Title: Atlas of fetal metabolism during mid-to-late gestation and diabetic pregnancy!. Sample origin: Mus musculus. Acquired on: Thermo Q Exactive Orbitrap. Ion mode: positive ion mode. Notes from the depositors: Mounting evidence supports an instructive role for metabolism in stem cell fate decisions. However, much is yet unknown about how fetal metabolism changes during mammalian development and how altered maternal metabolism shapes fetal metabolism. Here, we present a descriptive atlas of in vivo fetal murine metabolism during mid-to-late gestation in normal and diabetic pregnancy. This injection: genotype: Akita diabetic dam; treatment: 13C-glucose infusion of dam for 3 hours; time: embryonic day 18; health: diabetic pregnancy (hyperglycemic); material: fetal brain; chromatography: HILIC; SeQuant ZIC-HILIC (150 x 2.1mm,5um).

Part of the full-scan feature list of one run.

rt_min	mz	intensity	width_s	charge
22.17	282.9723	9.2e3	160	-
22.17	154.9900	8.0e3	178	-
22.17	140.0210	6.0e3	168	-
22.17	219.9708	5.6e3	154	-
22.17	143.0301	5.6e3	188	-
22.17	245.0194	4.9e3	133	-
22.17	187.1075	4.8e3	52	-
22.17	154.0859	4.0e3	34	-
22.17	259.9623	4.0e3	45	-
22.23	157.0282	1.1e4	188	-
22.23	199.9797	1.1e4	167	-
22.23	174.0131	7.8e3	150	-
22.23	347.9804	6.8e3	150	-
22.23	99.0556	4.2e3	84	-
22.23	240.9974	3.9e3	31	-
22.23	331.1724	3.6e3	24	-
22.29	95.0399	1.5e4	175	-
22.29	138.0703	7.6e3	192	-
22.29	437.9237	5.8e3	139	-
22.29	375.9018	5.0e3	129	-
22.29	445.0539	4.4e3	118	-
22.29	116.1071	4.1e3	28	-
22.29	172.1095	3.9e3	73	-
22.29	137.9800	3.8e3	24	-
22.35	116.0020	6.5e3	171	-
22.35	419.9139	6.3e3	146	-
22.35	182.0286	6.3e3	118	-
22.35	419.8916	6.2e3	154	-
22.35	334.9601	5.0e3	21	-
22.35	203.9932	4.9e3	126	-
22.35	224.0752	4.8e3	108	-
22.35	134.0446	4.2e3	77	-
22.40	121.0188	3.2e4	220	-
22.40	269.0039	2.1e4	167	-
22.40	162.0450	1.5e4	257	-
22.40	165.0672	9.9e3	199	-
22.40	217.0063	6.1e3	136	-
22.40	206.1021	5.2e3	188	-
22.40	263.9600	4.9e3	27	-
22.40	226.0971	4.3e3	178	-
